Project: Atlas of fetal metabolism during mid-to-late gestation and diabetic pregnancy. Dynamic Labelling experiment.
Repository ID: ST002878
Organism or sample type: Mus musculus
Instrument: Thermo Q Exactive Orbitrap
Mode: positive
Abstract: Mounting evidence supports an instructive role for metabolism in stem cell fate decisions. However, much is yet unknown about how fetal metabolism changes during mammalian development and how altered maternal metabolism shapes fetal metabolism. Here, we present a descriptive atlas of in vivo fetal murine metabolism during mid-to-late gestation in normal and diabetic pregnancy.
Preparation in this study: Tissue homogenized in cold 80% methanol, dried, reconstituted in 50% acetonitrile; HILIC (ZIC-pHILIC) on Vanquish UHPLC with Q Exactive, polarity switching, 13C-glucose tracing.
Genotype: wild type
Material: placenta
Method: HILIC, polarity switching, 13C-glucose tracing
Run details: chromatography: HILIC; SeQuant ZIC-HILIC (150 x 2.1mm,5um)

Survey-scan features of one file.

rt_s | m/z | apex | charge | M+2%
710 | 247.0426 | 7.8e3 | - | -
710 | 229.1541 | 7.3e3 | - | -
710 | 300.1944 | 6.3e3 | - | -
710 | 127.0502 | 5.9e3 | - | -
710 | 204.0863 | 5.0e3 | - | -
710 | 135.0761 | 4.9e3 | - | -
713 | 147.1056 | 9.5e4 | - | -
713 | 212.1053 | 5.9e4 | - | -
713 | 130.0810 | 5.8e4 | - | -
713 | 101.1076 | 5.3e4 | - | -
713 | 112.0759 | 5.3e4 | - | -
713 | 147.1037 | 3.3e4 | - | -
713 | 402.1636 | 3.1e4 | - | -
713 | 315.1995 | 3.1e4 | - | -
713 | 509.1944 | 2.9e4 | - | -
713 | 413.1633 | 2.8e4 | - | -
713 | 147.1204 | 2.7e4 | - | -
713 | 273.0678 | 2.3e4 | - | -
713 | 423.1816 | 2.2e4 | - | -
713 | 147.1221 | 1.6e4 | - | -
713 | 469.0141 | 1.1e4 | - | -
713 | 85.0652 | 1.0e4 | - | -
713 | 354.0349 | 1.0e4 | - | -
713 | 347.0736 | 8.6e3 | - | -
713 | 621.5674 | 8.3e3 | - | -
713 | 543.0421 | 8.2e3 | - | -
713 | 156.1099 | 6.8e3 | - | -
713 | 141.0656 | 6.3e3 | - | -
713 | 124.1121 | 6.3e3 | - | -
713 | 195.1378 | 6.3e3 | - | -
713 | 113.0962 | 4.1e3 | - | -
716 | 293.2175 | 6.6e4 | - | -
716 | 185.0684 | 6.3e4 | - | -
716 | 207.0503 | 6.1e4 | - | -
716 | 527.2505 | 4.2e4 | - | -
716 | 212.0810 | 2.6e4 | - | -
716 | 131.0833 | 2.5e4 | - | -
716 | 289.0527 | 2.3e4 | - | -
716 | 311.0347 | 2.0e4 | - | -
716 | 375.1371 | 1.8e4 | - | -
716 | 111.0919 | 1.7e4 | - | -
716 | 385.0276 | 1.7e4 | - | -
716 | 152.0678 | 1.6e4 | - | -
716 | 435.1450 | 1.6e4 | - | -
716 | 575.2646 | 1.6e4 | - | -
716 | 285.0687 | 1.2e4 | - | -
716 | 173.1090 | 1.2e4 | - | -
716 | 189.0811 | 1.0e4 | - | -
716 | 367.0301 | 7.5e3 | - | -
716 | 93.0702 | 5.1e3 | - | -
720 | 212.1054 | 5.4e4 | - | -
720 | 174.1235 | 4.2e4 | - | -
720 | 363.0457 | 3.0e4 | - | -
720 | 399.1556 | 1.4e4 | - | -
720 | 225.0898 | 1.3e4 | - | -
720 | 481.0146 | 7.6e3 | - | -
720 | 267.0579 | 7.0e3 | - | -
720 | 389.0111 | 6.8e3 | - | -
723 | 231.0686 | 4.8e4 | - | -
723 | 502.9967 | 1.0e4 | - | -
723 | 297.0402 | 7.7e3 | - | -
726 | 737.3155 | 7.2e3 | - | -
726 | 110.1047 | 4.9e3 | - | -
729 | 145.0970 | 4.5e3 | - | -
733 | 173.0919 | 6.5e3 | - | -
733 | 163.0751 | 5.8e3 | - | -
733 | 252.0244 | 5.2e3 | - | -
736 | 175.0906 | 1.6e4 | - | -
736 | 166.0860 | 6.8e3 | - | -
736 | 120.0809 | 6.5e3 | - | -
736 | 155.9901 | 5.4e3 | - | -
736 | 438.8395 | 4.9e3 | - | -
736 | 395.9186 | 4.8e3 | - | -
736 | 185.1173 | 4.4e3 | - | -
736 | 163.0388 | 4.1e3 | - | -
739 | 157.1082 | 6.5e4 | - | -
739 | 213.0743 | 2.7e4 | - | -
739 | 235.0563 | 2.1e4 | - | -
739 | 709.9319 | 1.8e4 | - | -
739 | 241.0641 | 1.6e4 | - | -
739 | 308.2169 | 1.4e4 | - | -
739 | 259.0748 | 1.1e4 | - | -
739 | 87.0787 | 6.5e3 | - | -
739 | 166.1072 | 5.5e3 | - | -
739 | 140.1068 | 5.1e3 | - | -
743 | 179.0897 | 5.8e4 | - | -
743 | 175.1087 | 5.5e4 | 1 | -
743 | 219.1084 | 3.4e4 | - | -
743 | 114.1026 | 3.0e4 | - | -
743 | 253.0957 | 2.8e4 | - | -
743 | 175.1311 | 2.6e4 | - | -
743 | 175.1040 | 2.3e4 | - | -
743 | 180.0736 | 1.6e4 | - | -
743 | 391.0513 | 1.3e4 | - | -
743 | 180.9037 | 9.9e3 | - | -
743 | 131.1290 | 8.8e3 | - | -
743 | 239.1480 | 8.0e3 | - | -
743 | 113.1093 | 7.4e3 | - | -
743 | 206.0891 | 6.5e3 | - | -
743 | 220.1816 | 5.8e3 | - | -
743 | 70.0638 | 5.8e3 | - | -
743 | 198.9433 | 5.8e3 | - | -
743 | 114.1189 | 5.7e3 | - | -
743 | 73.0638 | 5.7e3 | - | -
743 | 74.0235 | 5.3e3 | - | -
743 | 103.9558 | 5.2e3 | - | -
743 | 139.1228 | 5.2e3 | - | -
743 | 185.1533 | 5.1e3 | - | -
743 | 89.0714 | 4.6e3 | - | -
746 | 70.0650 | 3.5e4 | - | -
746 | 144.6049 | 1.6e4 | - | -
746 | 175.0960 | 9.8e3 | - | -
746 | 252.1438 | 9.1e3 | - | -
746 | 131.1007 | 8.3e3 | - | -
746 | 176.9611 | 8.2e3 | - | -
746 | 420.3177 | 6.8e3 | - | -
746 | 110.0967 | 5.8e3 | - | -
746 | 169.1336 | 5.1e3 | - | -
746 | 170.0810 | 4.8e3 | - | -
746 | 113.1185 | 4.7e3 | - | -
746 | 354.2090 | 4.6e3 | - | -
746 | 157.0857 | 3.8e3 | - | -
749 | 183.1012 | 7.2e3 | - | -
749 | 180.1014 | 7.0e3 | - | -
749 | 124.0757 | 5.6e3 | - | -
749 | 277.1790 | 4.4e3 | - | -
749 | 262.1432 | 4.2e3 | - | -
752 | 286.0550 | 9.9e4 | - | -
752 | 276.0707 | 9.8e4 | - | -
752 | 258.0603 | 5.9e4 | - | -
752 | 388.0215 | 4.7e4 | - | -
752 | 194.0445 | 3.6e4 | - | -
752 | 410.0035 | 1.4e4 | - | -
752 | 143.0813 | 6.2e3 | - | -
752 | 137.0248 | 5.0e3 | - | -
752 | 133.1010 | 4.8e3 | - | -
752 | 168.1383 | 4.5e3 | - | -
752 | 153.1020 | 4.4e3 | - | -
752 | 155.0813 | 4.4e3 | - | -
756 | 212.0553 | 3.4e4 | - | -
756 | 212.0807 | 1.7e4 | - | -
756 | 112.1164 | 1.3e4 | - | -
756 | 391.9594 | 1.1e4 | - | -
756 | 577.1264 | 1.1e4 | - | -
756 | 313.9824 | 1.0e4 | - | -
756 | 308.0902 | 7.8e3 | - | -
756 | 147.0802 | 6.4e3 | - | -
756 | 258.1095 | 6.2e3 | - | -
756 | 157.1221 | 5.9e3 | - | -
756 | 151.0500 | 5.7e3 | - | -
756 | 212.1271 | 4.6e3 | - | -
756 | 229.1989 | 4.3e3 | - | -
756 | 204.0862 | 4.0e3 | - | -
759 | 88.0761 | 9.5e4 | - | -
759 | 189.1273 | 2.6e4 | - | -
759 | 400.2216 | 2.4e4 | - | -
759 | 126.1025 | 1.1e4 | - | -
759 | 138.0548 | 8.0e3 | - | -
759 | 154.1224 | 5.9e3 | - | -
759 | 193.1583 | 5.8e3 | - | -
759 | 121.1053 | 4.8e3 | - | -
759 | 115.9642 | 4.8e3 | - | -
759 | 153.0656 | 4.3e3 | - | -
762 | 144.1130 | 9.4e4 | 1 | -
762 | 190.1314 | 5.9e4 | 1 | -
762 | 172.1078 | 2.8e4 | - | -
762 | 211.1163 | 2.4e4 | - | -
762 | 233.0977 | 6.9e3 | - | -
762 | 395.9185 | 5.2e3 | - | -
762 | 302.9161 | 5.0e3 | - | -
762 | 303.9024 | 4.9e3 | - | -
765 | 382.8756 | 1.6e4 | - | -
765 | 112.0759 | 8.6e3 | - | -
765 | 380.8934 | 4.5e3 | - | -
769 | 402.8754 | 5.2e3 | - | -
769 | 246.9212 | 4.8e3 | - | -
769 | 280.9345 | 3.6e3 | - | -
772 | 121.9662 | 7.0e3 | - | -
772 | 277.9568 | 3.8e3 | - | -
772 | 390.9630 | 3.4e3 | - | -
775 | 136.1119 | 4.2e3 | - | -
775 | 123.9643 | 4.1e3 | - | -
779 | 120.1019 | 8.1e4 | - | -
779 | 364.8648 | 3.8e3 | - | -
779 | 434.0372 | 3.7e3 | - | -
779 | 210.1851 | 2.8e3 | - | -
782 | 252.1625 | 3.3e4 | 2 | -
782 | 112.1087 | 1.2e4 | - | -
782 | 314.1783 | 3.9e3 | - | -
782 | 234.0891 | 3.2e3 | - | -
782 | 398.8499 | 2.8e3 | - | -
785 | 396.9151 | 1.9e4 | - | -
785 | 399.1432 | 4.1e3 | - | -
785 | 212.1144 | 3.9e3 | - | -
785 | 354.2091 | 3.2e3 | - | -
785 | 209.1537 | 2.5e3 | - | -
789 | 209.0684 | 1.7e4 | - | -
789 | 293.9334 | 9.1e3 | - | -
789 | 274.9933 | 7.8e3 | - | -
789 | 309.1647 | 7.2e3 | - | -
